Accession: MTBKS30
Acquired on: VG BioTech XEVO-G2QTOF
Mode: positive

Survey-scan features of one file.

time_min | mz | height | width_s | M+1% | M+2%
5.28 | 611.296 | 8.6e2 | 1 | - | -
5.28 | 568.231 | 1.7e3 | 1 | - | -
5.28 | 303.230 | 1.0e3 | 3 | - | -
5.28 | 531.197 | 7.1e2 | 1 | - | -
5.28 | 794.349 | 1.0e3 | 3 | 53 | -
5.28 | 305.244 | 7.5e2 | 2 | 23 | -
5.28 | 1209.513 | 6.9e2 | 1 | 61 | -
5.28 | 221.189 | 6.1e2 | 3 | - | -
5.29 | 452.251 | 1.0e3 | 2 | - | -
5.29 | 487.266 | 8.0e2 | 3 | - | -
5.29 | 381.135 | 1.8e3 | 3 | - | -
5.29 | 550.215 | 6.4e2 | 2 | - | -
5.29 | 1185.417 | 6.9e2 | 2 | - | -
5.29 | 547.253 | 6.8e2 | 1 | - | -
5.29 | 1054.495 | 6.6e2 | 3 | - | -
5.29 | 830.298 | 6.4e2 | 1 | - | -
5.29 | 503.261 | 6.3e2 | 1 | - | -
5.29 | 1185.457 | 1.2e3 | 2 | - | -
5.29 | 531.204 | 8.9e2 | 2 | - | -
5.29 | 453.251 | 7.4e2 | 1 | - | -
5.29 | 319.226 | 7.3e2 | 3 | - | -
5.29 | 1054.478 | 5.8e2 | 2 | 76 | -
5.29 | 551.282 | 9.3e2 | 2 | - | -
5.29 | 363.127 | 5.7e2 | 1 | - | -
5.29 | 1203.445 | 5.7e2 | 0 | - | -
5.30 | 265.158 | 1.4e3 | 2 | - | -
5.30 | 569.230 | 1.1e3 | 1 | - | -
5.30 | 469.256 | 9.4e2 | 1 | - | -
5.30 | 284.172 | 8.2e2 | 2 | - | -
5.30 | 568.228 | 1.6e3 | 1 | - | -
5.30 | 397.129 | 1.2e3 | 3 | - | -
5.30 | 566.208 | 8.5e2 | 1 | - | -
5.30 | 301.212 | 7.6e2 | 1 | - | -
5.30 | 433.235 | 1.3e3 | 2 | 38 | -
5.30 | 551.228 | 1.2e3 | 4 | - | -
5.30 | 1053.488 | 1.1e3 | 2 | - | -
5.30 | 452.244 | 9.1e2 | 1 | - | -
5.30 | 1169.456 | 7.6e2 | 1 | - | -
5.30 | 938.492 | 7.5e2 | 1 | - | -
5.30 | 1187.492 | 1.0e3 | 1 | - | -
5.30 | 548.200 | 8.1e2 | 1 | - | -
5.30 | 1051.470 | 7.3e2 | 2 | - | -
5.30 | 453.272 | 6.2e2 | 1 | - | -
5.31 | 415.228 | 1.3e3 | 1 | - | -
5.31 | 566.216 | 8.6e2 | 1 | - | -
5.31 | 1188.465 | 6.5e2 | 1 | - | -
5.31 | 551.237 | 1.2e3 | 1 | - | -
5.31 | 1169.475 | 1.1e3 | 0 | - | -
5.31 | 486.254 | 7.9e2 | 1 | - | -
5.31 | 469.264 | 9.1e2 | 2 | - | -
5.31 | 425.303 | 8.6e2 | 2 | - | -
5.31 | 443.303 | 8.2e2 | 1 | - | -
5.31 | 407.287 | 7.2e2 | 2 | - | -
5.31 | 1069.524 | 5.8e2 | 1 | - | -
5.31 | 1121.490 | 5.7e2 | 2 | 58 | -
5.31 | 1202.457 | 1.4e3 | 1 | - | -
5.31 | 971.515 | 7.0e2 | 1 | 72 | 31
5.31 | 1203.476 | 6.5e2 | 1 | - | -
5.31 | 365.139 | 6.1e2 | 2 | - | -
5.31 | 1188.440 | 5.9e2 | 2 | - | -
5.31 | 1089.522 | 1.0e3 | 2 | - | -
5.31 | 533.225 | 8.9e2 | 1 | - | -
5.31 | 1171.475 | 7.1e2 | 1 | - | -
5.32 | 503.265 | 7.3e2 | 1 | - | -
5.32 | 397.138 | 7.3e2 | 1 | - | -
5.32 | 1170.465 | 5.6e2 | 2 | - | -
5.32 | 585.241 | 1.1e3 | 2 | 43 | -
5.32 | 1202.483 | 7.3e2 | 1 | - | -
5.32 | 1087.492 | 7.1e2 | 3 | - | -
5.32 | 1103.459 | 1.5e3 | 1 | - | -
5.32 | 265.160 | 1.3e3 | 1 | - | -
5.32 | 1071.490 | 1.1e3 | 2 | - | -
5.32 | 283.178 | 9.4e2 | 1 | - | -
5.32 | 267.173 | 8.1e2 | 2 | - | -
5.32 | 299.162 | 8.0e2 | 2 | - | -
5.32 | 989.506 | 5.7e2 | 2 | - | -
5.32 | 1104.517 | 1.2e3 | 1 | - | -
5.32 | 185.080 | 5.9e2 | 2 | - | -
5.32 | 1105.456 | 5.7e2 | 1 | - | -
5.32 | 469.251 | 7.5e2 | 1 | 29 | -
5.32 | 1187.476 | 1.9e3 | 2 | 51 | -
5.32 | 533.211 | 9.8e2 | 2 | - | -
5.32 | 415.221 | 8.1e2 | 1 | - | -
5.32 | 435.266 | 6.7e2 | 1 | - | -
5.32 | 141.090 | 6.2e2 | 2 | - | -
5.33 | 151.075 | 1.2e3 | 4 | - | -
5.33 | 1169.458 | 1.1e3 | 1 | - | -
5.33 | 1089.484 | 8.6e2 | 2 | - | -
5.33 | 215.178 | 7.4e2 | 3 | - | -
5.33 | 187.095 | 1.5e3 | 2 | - | -
5.33 | 1105.499 | 1.0e3 | 2 | - | -
5.33 | 1202.443 | 8.8e2 | 1 | - | -
5.33 | 591.268 | 7.3e2 | 1 | 39 | -
5.33 | 285.183 | 1.9e3 | 2 | - | -
5.33 | 569.238 | 1.5e3 | 2 | - | -
5.33 | 467.257 | 8.0e2 | 1 | - | -
5.33 | 1201.425 | 6.7e2 | 1 | - | -
5.33 | 486.242 | 5.7e2 | 3 | - | -
5.33 | 443.324 | 5.7e2 | 2 | - | -
5.33 | 407.280 | 5.7e2 | 1 | - | -
5.33 | 301.179 | 9.3e2 | 3 | - | -
5.33 | 1005.537 | 6.7e2 | 1 | - | -
5.33 | 1104.486 | 1.7e3 | 2 | - | -
5.33 | 487.263 | 1.2e3 | 2 | - | -
5.33 | 1053.487 | 7.3e2 | 2 | - | -
5.33 | 339.109 | 7.0e2 | 3 | - | -
5.33 | 303.229 | 6.2e2 | 3 | - | -
5.34 | 1089.504 | 1.4e3 | 2 | 59 | 23
5.34 | 257.189 | 8.9e2 | 2 | - | -
5.34 | 591.282 | 7.1e2 | 0 | - | -
5.34 | 267.208 | 6.1e2 | 3 | - | -
5.34 | 971.516 | 5.8e2 | 1 | - | -
5.34 | 265.156 | 8.3e2 | 1 | - | -
5.34 | 443.297 | 7.6e2 | 1 | - | -
5.34 | 1173.487 | 6.7e2 | 2 | - | -
5.34 | 569.255 | 6.5e2 | 2 | - | -
5.34 | 139.075 | 1.0e3 | 2 | - | -
5.34 | 569.231 | 9.6e2 | 1 | - | -
5.34 | 239.180 | 8.2e2 | 2 | - | -
5.34 | 409.164 | 6.4e2 | 1 | - | -
5.34 | 1201.444 | 6.1e2 | 1 | - | -
5.34 | 551.222 | 8.4e2 | 1 | - | -
5.34 | 549.218 | 7.7e2 | 1 | - | -
5.34 | 301.217 | 1.6e3 | 2 | - | -
5.34 | 421.272 | 1.5e3 | 2 | - | -
5.34 | 457.295 | 1.4e3 | 3 | - | -
5.34 | 1005.518 | 8.0e2 | 1 | - | -
5.35 | 443.279 | 1.6e3 | 2 | 30 | -
5.35 | 311.200 | 1.0e3 | 1 | - | -
5.35 | 490.286 | 9.3e2 | 2 | - | -
5.35 | 285.220 | 9.2e2 | 2 | - | -
5.35 | 1104.509 | 7.3e2 | 1 | - | -
5.35 | 233.189 | 6.3e2 | 3 | - | -
5.35 | 585.248 | 6.1e2 | 1 | - | -
5.35 | 314.140 | 7.9e2 | 1 | - | -
5.35 | 487.276 | 8.9e2 | 2 | - | -
5.35 | 740.345 | 8.3e2 | 1 | - | -
5.35 | 443.291 | 9.8e2 | 1 | - | -
5.35 | 533.233 | 8.4e2 | 1 | - | -
5.35 | 440.284 | 7.9e2 | 2 | - | -
5.35 | 303.234 | 6.0e2 | 2 | - | -
5.35 | 721.340 | 5.8e2 | 1 | - | -
5.36 | 725.375 | 1.4e3 | 1 | 38 | -
5.36 | 443.274 | 1.1e3 | 1 | - | -
5.36 | 687.339 | 6.4e2 | 2 | - | -
5.36 | 203.180 | 5.9e2 | 1 | - | -
5.36 | 608.278 | 1.3e3 | 1 | - | -
5.36 | 442.309 | 5.6e2 | 1 | - | -
5.36 | 576.287 | 1.2e3 | 1 | - | -
5.36 | 533.210 | 7.3e2 | 1 | - | -
5.36 | 720.331 | 1.1e3 | 1 | - | -
5.36 | 483.309 | 1.5e3 | 3 | - | -
5.36 | 740.331 | 1.2e3 | 1 | - | -
5.36 | 421.260 | 6.0e2 | 1 | - | -
5.36 | 489.274 | 1.1e3 | 1 | - | -
5.36 | 552.248 | 7.6e2 | 1 | - | -
5.36 | 453.276 | 5.8e2 | 1 | - | -
5.37 | 301.219 | 1.3e3 | 1 | - | -
5.37 | 203.178 | 9.1e2 | 2 | - | -
5.37 | 342.149 | 8.6e2 | 1 | 47 | -
5.37 | 201.164 | 5.8e2 | 1 | - | -
5.37 | 405.279 | 1.6e3 | 4 | 33 | -
5.37 | 652.234 | 9.3e2 | 0 | 35 | -
5.37 | 221.188 | 7.4e2 | 3 | - | -
5.37 | 443.283 | 5.9e2 | 1 | - | -
5.37 | 329.247 | 1.8e3 | 2 | - | -
5.37 | 552.237 | 9.3e2 | 2 | 35 | -
5.37 | 484.315 | 6.2e2 | 2 | - | -
5.37 | 453.257 | 1.1e3 | 1 | - | -
5.37 | 314.137 | 7.6e2 | 2 | - | -
5.38 | 467.233 | 1.7e3 | 1 | - | -
5.38 | 426.308 | 7.3e2 | 2 | - | -
5.38 | 487.254 | 6.8e2 | 2 | - | -
5.38 | 725.372 | 8.4e2 | 1 | - | -
5.38 | 469.256 | 8.3e2 | 1 | - | -
5.38 | 449.223 | 1.4e3 | 1 | - | -
5.38 | 605.369 | 1.0e3 | 1 | - | -
5.38 | 443.314 | 2.0e3 | 1 | 27 | -
5.38 | 608.294 | 1.3e3 | 2 | 42 | -
5.38 | 606.370 | 6.8e2 | 2 | - | -
5.38 | 311.238 | 9.1e2 | 2 | - | -
5.38 | 569.241 | 7.4e2 | 1 | - | -
5.39 | 1187.461 | 6.6e2 | 2 | - | -
5.39 | 451.252 | 6.5e2 | 2 | 43 | -
5.39 | 483.220 | 6.2e2 | 1 | - | -
5.39 | 1103.507 | 1.1e3 | 1 | - | -
5.39 | 1184.450 | 7.4e2 | 0 | - | -
5.39 | 451.235 | 9.0e2 | 1 | - | -
5.39 | 283.200 | 7.3e2 | 1 | - | -
5.39 | 1087.486 | 6.3e2 | 1 | - | -
5.39 | 469.247 | 1.0e3 | 1 | - | -
5.39 | 305.248 | 8.0e2 | 2 | - | -
5.40 | 529.184 | 1.2e3 | 2 | - | -
5.40 | 1166.404 | 7.1e2 | 1 | - | -
5.40 | 443.325 | 5.8e2 | 1 | - | -
5.40 | 1147.405 | 5.8e2 | 1 | - | -
5.40 | 1049.453 | 1.2e3 | 2 | - | -
5.40 | 1185.437 | 1.0e3 | 1 | - | -
5.40 | 471.277 | 8.8e2 | 3 | - | -
5.40 | 1153.458 | 5.7e2 | 1 | - | -
5.40 | 551.232 | 1.9e3 | 1 | - | -
5.40 | 529.189 | 1.4e3 | 2 | - | -
5.40 | 1068.447 | 8.0e2 | 1 | - | -
5.40 | 1089.522 | 6.5e2 | 1 | - | -
5.40 | 591.284 | 5.9e2 | 1 | - | -
5.40 | 1166.445 | 1.5e3 | 1 | - | -
5.40 | 749.359 | 8.3e2 | 1 | - | -
5.40 | 459.308 | 6.9e2 | 3 | - | -
5.40 | 1251.615 | 6.8e2 | 1 | 86 | -
5.40 | 1023.542 | 5.7e2 | 1 | - | -
5.41 | 1185.464 | 1.3e3 | 0 | - | -
5.41 | 1067.474 | 1.2e3 | 1 | - | -
5.41 | 567.219 | 1.1e3 | 5 | - | -
5.41 | 1336.623 | 8.8e2 | 3 | - | -
5.41 | 1119.539 | 8.7e2 | 1 | - | -
5.41 | 253.195 | 6.0e2 | 3 | - | -
5.41 | 432.228 | 5.8e2 | 1 | - | -
5.41 | 590.277 | 1.5e3 | 3 | - | -
5.41 | 255.210 | 1.2e3 | 5 | - | -
5.41 | 1067.436 | 6.5e2 | 1 | - | -
5.41 | 125.061 | 6.4e2 | 1 | - | -
5.41 | 299.164 | 1.9e3 | 1 | - | -
5.41 | 1023.515 | 9.8e2 | 1 | - | -
5.41 | 1041.558 | 9.2e2 | 3 | - | -
5.41 | 1352.631 | 5.6e2 | 2 | - | -
5.41 | 1289.623 | 8.6e2 | 1 | - | -
5.41 | 171.095 | 7.4e2 | 4 | - | -
5.41 | 453.262 | 1.6e3 | 3 | - | -
5.41 | 1289.697 | 6.7e2 | 1 | - | -
5.42 | 533.228 | 1.6e3 | 1 | - | -
5.42 | 750.390 | 6.3e2 | 1 | - | -
5.42 | 1331.579 | 5.7e2 | 2 | - | -
5.42 | 406.277 | 5.6e2 | 1 | - | -
5.42 | 501.319 | 1.9e3 | 2 | - | -
5.42 | 1462.589 | 7.0e2 | 1 | - | -
5.42 | 1050.451 | 5.9e2 | 3 | - | -
5.42 | 1337.619 | 5.6e2 | 1 | - | -
5.42 | 1205.480 | 1.2e3 | 1 | - | -
5.42 | 1335.600 | 1.1e3 | 2 | - | -
5.42 | 1192.957 | 8.3e2 | 2 | - | -
5.42 | 1101.548 | 8.3e2 | 0 | - | -
5.42 | 1153.454 | 6.0e2 | 1 | - | -
5.42 | 1463.077 | 5.6e2 | 1 | - | -
5.42 | 1185.444 | 1.8e3 | 3 | - | -
5.42 | 1251.632 | 9.2e2 | 2 | 80 | -
5.42 | 671.345 | 5.6e2 | 1 | 58 | -
5.42 | 1152.973 | 8.3e2 | 1 | - | -
5.42 | 1336.650 | 6.5e2 | 1 | 51 | -
5.42 | 231.047 | 5.9e2 | 1 | - | -
5.42 | 251.182 | 5.8e2 | 1 | - | -
5.43 | 1336.611 | 7.1e2 | 1 | - | -
5.43 | 1183.954 | 6.1e2 | 1 | - | -
5.43 | 709.306 | 1.3e3 | 2 | - | -
5.43 | 1089.486 | 7.4e2 | 1 | 103 | -
5.43 | 1120.552 | 7.1e2 | 1 | - | -
5.43 | 1168.448 | 6.9e2 | 1 | - | -
5.43 | 1205.457 | 1.7e3 | 3 | 19 | -
5.43 | 1124.504 | 1.1e3 | 7 | - | -
5.43 | 1072.496 | 1.0e3 | 2 | 29 | -
5.43 | 586.223 | 1.0e3 | 3 | 27 | -
5.43 | 1053.476 | 9.6e2 | 2 | - | -
5.43 | 1352.598 | 9.4e2 | 2 | - | -
5.43 | 534.222 | 8.5e2 | 2 | - | -
5.43 | 1049.465 | 7.5e2 | 1 | - | -
5.43 | 549.212 | 6.8e2 | 2 | - | -
5.43 | 1335.637 | 1.2e3 | 1 | - | -
5.43 | 1192.940 | 9.3e2 | 1 | - | -
5.43 | 534.228 | 8.7e2 | 5 | - | -
5.43 | 1068.452 | 7.9e2 | 1 | - | -
5.43 | 1493.567 | 7.1e2 | 3 | - | -
5.43 | 1072.511 | 6.9e2 | 3 | - | -
5.43 | 483.309 | 6.4e2 | 3 | - | -
5.43 | 547.255 | 1.9e3 | 5 | - | -
5.43 | 1271.645 | 1.6e3 | 2 | 23 | -
5.43 | 283.205 | 8.0e2 | 5 | - | -
5.43 | 267.175 | 6.8e2 | 3 | - | -
5.43 | 1120.561 | 6.7e2 | 5 | - | -
5.43 | 1088.481 | 6.1e2 | 1 | - | -
5.43 | 398.130 | 5.9e2 | 3 | - | -
5.43 | 283.169 | 5.8e2 | 1 | - | -
5.44 | 1041.529 | 9.6e2 | 3 | - | -
5.44 | 1251.622 | 8.9e2 | 1 | - | -
5.44 | 1151.447 | 8.0e2 | 1 | - | -
5.44 | 311.200 | 6.1e2 | 4 | - | -
5.44 | 1193.958 | 5.6e2 | 1 | - | -
5.44 | 450.236 | 1.8e3 | 4 | - | -
5.44 | 1023.526 | 1.2e3 | 2 | 69 | 28
5.44 | 1067.491 | 1.1e3 | 1 | - | -
5.44 | 143.070 | 1.1e3 | 4 | - | -
5.44 | 709.319 | 8.6e2 | 1 | - | -
5.44 | 469.249 | 8.6e2 | 1 | - | -
5.44 | 1351.640 | 8.0e2 | 1 | - | -
5.44 | 1371.606 | 6.3e2 | 3 | - | -
5.44 | 1087.483 | 1.7e3 | 2 | - | -
5.44 | 1201.961 | 1.1e3 | 1 | - | -
5.44 | 1270.594 | 5.9e2 | 1 | - | -
5.44 | 1124.486 | 8.9e2 | 1 | - | -
5.44 | 1169.471 | 8.5e2 | 3 | - | -
5.44 | 1162.478 | 5.6e2 | 3 | 38 | -
5.44 | 1493.075 | 5.6e2 | 1 | - | -
5.44 | 1169.447 | 8.6e2 | 3 | - | -
5.44 | 439.294 | 6.9e2 | 1 | - | -
5.44 | 339.109 | 6.8e2 | 2 | - | -
5.44 | 1106.497 | 6.4e2 | 3 | - | -
5.44 | 1167.446 | 1.7e3 | 2 | - | -
5.44 | 1205.433 | 1.1e3 | 1 | - | -
5.44 | 749.385 | 1.0e3 | 1 | - | -
5.44 | 413.216 | 1.0e3 | 4 | - | -
5.44 | 1202.958 | 8.1e2 | 3 | - | -
5.44 | 1005.498 | 8.0e2 | 1 | - | -
5.44 | 439.278 | 5.9e2 | 1 | - | -
5.45 | 529.178 | 7.9e2 | 1 | 32 | -
5.45 | 1005.543 | 7.7e2 | 2 | - | -
5.45 | 317.175 | 1.9e3 | 4 | - | -
5.45 | 1152.977 | 1.0e3 | 0 | - | -
5.45 | 1453.085 | 8.4e2 | 3 | - | -
5.45 | 171.093 | 7.7e2 | 2 | - | -
5.45 | 1049.447 | 7.2e2 | 2 | - | -
5.45 | 305.244 | 5.7e2 | 2 | - | -
5.45 | 987.515 | 5.6e2 | 3 | - | -
5.45 | 405.281 | 1.4e3 | 1 | - | -
5.45 | 487.260 | 1.4e3 | 5 | - | -
5.45 | 1288.629 | 1.2e3 | 1 | 31 | -
5.45 | 453.268 | 1.2e3 | 1 | - | -
5.45 | 567.227 | 7.0e2 | 1 | - | -
5.45 | 109.064 | 6.3e2 | 3 | - | -
5.45 | 935.406 | 5.7e2 | 2 | - | -
5.45 | 1193.456 | 1.0e3 | 4 | 43 | -
5.45 | 1151.470 | 9.7e2 | 1 | - | -
5.45 | 989.506 | 6.4e2 | 3 | - | -
5.45 | 1170.479 | 5.6e2 | 1 | - | -
5.45 | 1152.463 | 1.2e3 | 3 | 96 | -
5.45 | 107.085 | 9.8e2 | 8 | - | -
5.45 | 1462.089 | 7.8e2 | 2 | 82 | -
5.45 | 1161.477 | 7.2e2 | 2 | 109 | -
5.45 | 1206.468 | 6.8e2 | 1 | - | -
5.45 | 1089.515 | 6.5e2 | 1 | - | -
5.45 | 469.258 | 5.9e2 | 1 | - | -
5.45 | 1006.510 | 5.7e2 | 1 | - | -
5.46 | 1068.469 | 9.9e2 | 4 | - | -
5.46 | 769.384 | 8.2e2 | 1 | - | -
5.46 | 1493.545 | 7.0e2 | 1 | - | -
5.46 | 365.149 | 6.1e2 | 2 | - | -
5.46 | 505.271 | 1.4e3 | 4 | - | -
5.46 | 1287.629 | 1.2e3 | 0 | - | -
5.46 | 1087.516 | 1.1e3 | 1 | - | -
5.46 | 413.208 | 6.6e2 | 2 | - | -
5.46 | 1201.938 | 1.0e3 | 2 | - | -
5.46 | 281.154 | 9.7e2 | 4 | - | -
5.46 | 827.443 | 5.8e2 | 2 | - | -
5.46 | 1167.437 | 1.6e3 | 2 | - | -
5.46 | 1453.111 | 7.4e2 | 1 | - | -
5.47 | 1205.457 | 1.9e3 | 2 | - | -
5.47 | 1152.979 | 1.1e3 | 1 | - | -
5.47 | 1192.443 | 9.7e2 | 2 | 139 | -
5.47 | 1370.608 | 8.9e2 | 1 | - | -
5.47 | 1462.102 | 8.6e2 | 1 | - | -
5.47 | 1023.503 | 6.9e2 | 2 | - | -
5.47 | 653.241 | 6.2e2 | 0 | - | -
5.47 | 1193.943 | 6.2e2 | 5 | 74 | -
5.47 | 1106.483 | 5.8e2 | 1 | - | -
5.47 | 529.175 | 5.7e2 | 1 | - | -
5.47 | 1494.053 | 5.6e2 | 5 | - | -
5.47 | 1288.651 | 1.2e3 | 1 | 39 | -
5.47 | 398.135 | 9.1e2 | 1 | - | -
5.47 | 1454.093 | 7.9e2 | 3 | - | -
5.47 | 1152.959 | 7.5e2 | 1 | - | -
5.47 | 314.141 | 6.4e2 | 2 | - | -
5.47 | 1462.066 | 5.8e2 | 1 | - | -
5.47 | 505.260 | 8.6e2 | 1 | - | -
5.47 | 451.237 | 7.2e2 | 1 | - | -
5.47 | 618.264 | 5.7e2 | 1 | - | -
5.47 | 1201.960 | 1.3e3 | 3 | - | -
5.47 | 469.251 | 7.4e2 | 2 | - | -
5.47 | 425.284 | 7.2e2 | 1 | - | -
5.47 | 548.260 | 7.1e2 | 4 | - | -
5.47 | 652.240 | 1.8e3 | 2 | 32 | -
5.47 | 1105.466 | 1.0e3 | 1 | - | -
5.47 | 576.291 | 8.8e2 | 2 | - | -
5.47 | 1106.495 | 7.5e2 | 1 | - | -
5.47 | 1192.487 | 6.4e2 | 1 | - | -
5.47 | 285.222 | 6.1e2 | 1 | - | -
5.48 | 1067.463 | 1.4e3 | 3 | - | -
5.48 | 1005.519 | 1.2e3 | 1 | - | -
5.48 | 126.099 | 1.0e3 | 10 | - | -
5.48 | 652.257 | 8.8e2 | 1 | - | -
5.48 | 1169.444 | 6.0e2 | 1 | - | -
5.48 | 1042.547 | 7.2e2 | 4 | - | -
5.48 | 1493.591 | 7.0e2 | 2 | - | -
5.48 | 767.363 | 8.6e2 | 1 | - | -
5.48 | 1287.629 | 7.6e2 | 2 | - | -
5.48 | 1201.978 | 6.7e2 | 2 | - | -
5.48 | 1067.507 | 6.7e2 | 1 | - | -
5.48 | 1071.513 | 6.4e2 | 1 | - | -
5.48 | 1197.478 | 9.9e2 | 2 | 76 | -
5.48 | 1161.481 | 6.0e2 | 1 | - | -
5.48 | 1196.992 | 9.6e2 | 2 | 106 | -
5.48 | 1031.499 | 9.3e2 | 3 | - | -
5.48 | 594.293 | 7.8e2 | 2 | - | -
5.48 | 1067.435 | 5.8e2 | 1 | - | -
